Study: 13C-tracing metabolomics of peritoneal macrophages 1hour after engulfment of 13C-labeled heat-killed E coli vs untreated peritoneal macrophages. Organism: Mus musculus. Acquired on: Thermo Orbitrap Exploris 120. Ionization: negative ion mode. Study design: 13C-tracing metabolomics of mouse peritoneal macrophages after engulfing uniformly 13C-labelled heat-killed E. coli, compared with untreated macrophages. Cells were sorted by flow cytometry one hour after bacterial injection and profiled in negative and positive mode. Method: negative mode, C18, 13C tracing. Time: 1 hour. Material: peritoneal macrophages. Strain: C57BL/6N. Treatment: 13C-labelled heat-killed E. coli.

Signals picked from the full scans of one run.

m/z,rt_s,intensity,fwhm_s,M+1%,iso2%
295.050,37,2.6e5,1,-,-
150.079,37,2.4e5,2,-,-
238.088,37,2.3e5,1,-,-
238.091,37,2.1e5,1,-,-
357.050,37,2.1e5,2,-,-
122.064,37,1.8e5,1,-,-
377.086,37,1.8e5,2,-,-
337.017,37,1.7e5,1,-,-
383.161,37,1.6e5,1,-,-
79.957,37,1.5e5,1,-,-
494.194,37,1.4e5,1,-,-
225.062,37,1.4e5,1,-,-
127.051,37,1.4e5,2,-,-
460.083,37,1.2e5,1,-,-
466.124,37,1.2e5,1,-,-
86.025,37,1.1e5,31,-,-
115.051,37,1.1e5,4,-,-
79.957,37,9.9e4,2,-,-
97.041,37,9.6e4,3,-,-
426.162,37,9.4e4,1,-,-
217.048,37,8.8e5,1,-,-
277.033,37,4.8e5,1,-,-
419.171,37,4.6e5,1,-,-
161.046,37,3.1e5,2,-,-
579.208,37,2.8e5,1,-,-
119.035,37,2.6e5,1,-,-
219.045,37,2.5e5,1,-,-
194.049,37,2.0e5,1,-,-
117.056,37,1.7e5,3,-,-
220.119,37,1.5e5,1,-,-
143.035,37,1.4e5,4,-,-
319.095,37,1.3e5,3,-,-
669.203,37,1.0e5,1,-,-
120.012,37,8.8e5,1,-,-
369.121,37,4.5e5,1,-,-
278.981,37,4.2e5,1,-,-
604.210,37,2.1e5,1,-,-
580.165,37,1.5e5,1,-,-
443.141,37,1.2e5,1,-,-
341.109,37,2.5e5,1,-,-
401.130,37,1.6e5,2,-,-
203.104,38,5.7e5,1,-,-
105.017,38,3.0e5,1,-,-
160.082,38,2.2e5,1,-,-
182.010,38,1.0e6,1,-,-
331.176,38,1.0e6,1,-,-
201.077,38,1.0e6,1,-,-
159.103,38,1.0e6,1,-,-
173.093,38,1.0e6,1,-,-
85.029,38,1.0e6,1,-,-
129.019,38,1.0e6,4,-,-
371.171,38,9.9e5,1,-,-
297.134,38,9.2e5,1,-,-
389.182,38,9.1e5,1,-,-
201.124,38,8.9e5,1,-,-
303.145,38,8.8e5,1,-,-
385.151,38,8.7e5,1,-,-
259.082,38,8.6e5,1,-,-
347.171,38,8.5e5,1,-,-
129.056,38,8.5e5,1,-,-
183.103,38,8.5e5,1,-,-
403.197,38,8.5e5,1,-,-
401.182,38,8.2e5,1,-,-
169.087,38,8.2e5,1,-,-
347.135,38,8.2e5,1,-,-
241.072,38,8.1e5,1,-,-
373.187,38,8.1e5,1,-,-
145.087,38,8.0e5,1,-,-
231.124,38,8.0e5,1,-,-
221.093,38,7.9e5,1,-,-
197.082,38,7.8e5,1,-,-
247.119,38,7.7e5,1,-,-
289.093,38,7.7e5,1,-,-
283.082,38,7.6e5,1,-,-
371.135,38,7.6e5,1,-,-
297.098,38,7.6e5,1,-,-
239.093,38,7.6e5,1,-,-
227.129,38,7.5e5,1,-,-
417.177,38,7.3e5,1,-,-
173.046,38,7.1e5,1,-,-
369.156,38,7.1e5,1,-,-
136.107,38,7.1e5,1,-,-
157.051,38,7.1e5,1,-,-
159.066,38,7.1e5,1,-,-
211.098,38,7.1e5,1,-,-
341.161,38,7.1e5,1,-,-
121.030,38,7.0e5,1,-,-
213.012,38,6.9e5,1,-,-
311.114,38,6.8e5,1,-,-
244.130,38,6.8e5,1,-,-
261.098,38,6.7e5,1,-,-
345.119,38,6.7e5,1,-,-
271.155,38,6.6e5,1,-,-
143.071,38,6.6e5,1,-,-
271.083,38,6.6e5,1,-,-
327.109,38,6.2e5,1,-,-
357.119,38,6.2e5,1,-,-
258.146,38,6.0e5,1,-,-
173.082,38,6.0e5,1,-,-
111.009,38,5.9e5,3,-,-
415.161,38,5.9e5,1,-,-
225.113,38,5.9e5,1,-,-
121.088,38,5.7e5,1,-,-
301.093,38,5.6e5,2,-,-
137.036,38,5.3e5,1,-,-
389.145,38,5.3e5,1,-,-
183.066,38,5.2e5,1,-,-
429.177,38,5.0e5,1,-,-
101.024,38,4.9e5,6,-,-
229.072,38,4.9e5,1,-,-
269.139,38,4.9e5,1,-,-
127.040,38,4.8e5,1,-,-
145.051,38,4.8e5,1,-,-
443.192,38,4.7e5,1,-,-
305.124,38,4.7e5,1,-,-
253.108,38,4.7e5,1,-,-
167.071,38,4.6e5,1,-,-
153.092,38,4.6e5,1,-,-
178.051,38,4.4e5,1,-,-
281.103,38,4.4e5,1,-,-
189.077,38,4.2e5,1,-,-
233.103,38,4.1e5,1,-,-
397.150,38,4.1e5,1,-,-
219.087,38,3.9e5,1,-,-
245.067,38,3.9e5,1,-,-
169.051,38,3.7e5,1,-,-
199.061,38,3.7e5,1,-,-
307.112,38,3.6e5,1,-,-
247.082,38,3.5e5,1,-,-
155.071,38,3.2e5,2,-,-
115.040,38,3.1e5,2,-,-
277.129,38,3.0e5,2,-,-
135.031,38,2.9e5,1,-,-
87.045,38,2.8e5,1,-,-
131.071,38,2.5e5,1,-,-
97.066,38,2.5e5,1,-,-
113.061,38,2.4e5,2,-,-
127.076,38,2.4e5,2,-,-
165.019,38,1.9e5,1,-,-
216.135,38,1.4e5,5,-,-
359.171,38,9.9e5,1,-,-
317.161,38,9.9e5,1,-,-
164.072,38,9.0e5,1,-,-
301.166,38,7.2e5,1,-,-
151.026,38,7.0e5,1,-,-
134.047,38,6.9e5,1,-,-
243.009,38,5.6e5,1,-,-
399.166,38,5.4e5,1,-,-
403.161,38,5.1e5,1,-,-
385.187,38,5.1e5,1,-,-
205.035,38,5.0e5,3,-,-
275.150,38,4.5e5,1,-,-
357.192,38,4.3e5,1,-,-
445.208,38,4.1e5,1,-,-
101.061,38,3.7e5,1,-,-
355.176,38,3.6e5,1,-,-
173.118,38,3.1e5,1,-,-
99.045,38,2.8e5,1,-,-
291.145,38,2.4e5,2,-,-
212.090,38,4.6e5,1,-,-
210.983,38,4.3e5,2,-,-
222.937,38,2.9e5,1,-,-
167.044,38,1.5e5,2,-,-
221.121,38,1.3e5,2,-,-
112.052,38,1.2e5,1,-,-
95.025,38,1.1e5,1,-,-
178.973,39,7.5e5,4,-,-
200.955,39,3.1e5,1,-,-
262.929,39,2.3e5,1,-,-
282.958,39,8.4e5,3,-,-
159.939,39,5.9e5,1,-,-
326.966,39,5.6e5,5,-,-
260.976,39,4.8e5,3,-,-
161.936,39,3.6e5,1,-,-
157.123,39,2.1e5,32,-,-
206.010,39,1.2e5,1,-,-
350.945,39,1.1e5,1,-,-
166.994,39,9.8e5,6,-,-
116.972,39,9.1e5,5,-,-
364.961,39,5.3e5,3,-,-
233.030,39,4.1e5,4,-,-
408.969,39,4.0e5,4,-,-
118.970,39,2.9e5,3,-,-
432.931,39,2.1e5,5,-,-
468.946,39,1.9e5,3,-,-
145.014,39,1.9e5,4,-,-
370.992,39,1.7e5,3,-,-
268.942,39,1.7e5,3,-,-
131.944,39,1.4e5,3,-,-
204.124,39,1.4e5,2,-,-
320.971,39,1.2e5,2,-,-
484.887,39,1.2e5,5,-,-
153.015,39,1.1e5,6,-,-
422.949,39,1.1e5,2,-,-
112.988,40,7.3e5,3,-,-
75.009,40,6.2e5,6,-,-
112.986,40,5.4e5,6,-,-
71.014,40,5.1e5,3,-,-
239.078,40,4.9e5,4,-,-
247.985,40,3.8e5,6,-,-
